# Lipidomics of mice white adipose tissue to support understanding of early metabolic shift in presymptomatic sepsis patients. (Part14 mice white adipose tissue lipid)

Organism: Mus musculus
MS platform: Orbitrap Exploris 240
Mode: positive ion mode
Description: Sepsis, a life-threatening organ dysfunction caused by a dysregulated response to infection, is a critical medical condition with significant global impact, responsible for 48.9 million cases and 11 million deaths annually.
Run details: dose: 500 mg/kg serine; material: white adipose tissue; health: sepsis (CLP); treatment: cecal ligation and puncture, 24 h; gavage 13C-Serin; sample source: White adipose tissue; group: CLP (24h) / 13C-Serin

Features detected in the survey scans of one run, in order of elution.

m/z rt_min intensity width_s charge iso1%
857.757 16.99 5.6e5 5 1 52
873.730 16.99 2.2e5 4 1 63
961.822 16.99 2.0e5 4 1 79
1434.397 17.09 1.9e5 3 2 120
932.864 17.22 2.7e5 5 1 72
906.848 17.23 2.7e5 5 1 60
880.833 17.24 6.0e5 5 1 65
936.896 17.24 4.3e5 5 1 73
885.789 17.24 3.3e5 4 1 63
636.556 17.38 9.3e5 5 1 49
634.541 17.38 9.0e5 3 1 42
641.512 17.38 6.0e5 5 1 41
610.541 17.38 5.6e5 4 1 43
639.497 17.38 5.2e5 7 - -
615.495 17.38 4.1e5 5 1 49
657.486 17.38 2.0e5 7 - -
655.470 17.38 2.0e5 6 - -
608.525 17.38 1.9e5 6 - -
900.802 17.41 3.4e5 7 1 59
898.785 17.41 3.3e5 4 - -
874.786 17.41 3.0e5 7 1 58
902.815 17.41 2.0e5 8 - -
908.864 17.48 3.9e5 5 1 73
964.927 17.48 2.7e5 5 1 76
913.820 17.48 2.1e5 4 1 57
936.894 17.70 1.9e5 7 1 63
898.784 18.00 2.5e5 3 - -
900.802 18.00 2.5e5 3 - -
874.785 18.00 2.1e5 3 - -
636.556 18.13 3.7e5 3 - -
900.801 18.13 3.0e5 5 - -
634.541 18.13 3.0e5 3 - -
898.785 18.13 2.7e5 4 - -
874.785 18.13 2.2e5 6 - -
902.815 18.13 2.0e5 3 - -
641.511 18.13 1.9e5 5 - -
473.377 18.39 2.4e5 161 - -
371.240 18.95 3.9e5 253 - -
634.541 19.30 2.0e5 3 - -
243.942 20.15 2.2e5 158 - -
722.582 20.18 2.0e5 255 - -
228.105 20.28 7.8e5 178 - -
685.436 20.28 2.0e5 256 - -
721.579 20.56 3.8e5 256 - -
848.516 20.70 1.8e5 256 - -
216.923 20.96 3.2e5 178 - -
360.363 20.99 1.3e6 338 - -
304.300 20.99 3.8e5 10 1 22
389.397 21.00 8.6e5 212 1 15
217.105 21.00 3.1e5 97 - -
310.009 21.00 2.0e5 110 - -
295.957 21.01 7.9e5 8 1 6
636.556 21.01 3.5e5 3 1 54
641.512 21.01 3.0e5 3 1 41
488.301 21.01 2.3e5 3 - -
610.541 21.01 1.8e5 3 1 51
226.952 21.02 1.3e6 8 1 3
272.944 21.02 4.7e5 7 1 17
279.179 21.02 1.9e5 7 - -
497.480 21.03 7.0e5 3 2 67
430.914 21.03 5.9e5 6 - -
362.926 21.03 4.2e5 6 - -
331.989 21.03 4.1e5 3 3 79
395.411 21.03 4.0e5 3 1 22
566.889 21.03 3.4e5 5 - -
498.901 21.03 3.3e5 5 - -
408.919 21.03 2.8e5 7 1 19
242.925 21.03 2.4e5 7 - -
560.871 21.03 2.2e5 7 - -
993.952 21.03 2.1e5 3 1 75
476.907 21.03 1.9e5 5 1 14
702.865 21.03 1.9e5 5 - -
288.922 21.04 8.3e5 12 1 5
424.897 21.04 2.7e5 8 - -
304.895 21.04 2.5e5 12 - -
492.884 21.04 2.4e5 7 - -
634.876 21.04 2.2e5 5 - -
786.601 21.09 3.0e5 5 - -
788.616 21.09 2.6e5 3 - -
379.014 21.13 4.7e5 3 - -
488.301 21.13 3.5e5 3 - -
415.212 21.13 3.0e5 3 - -
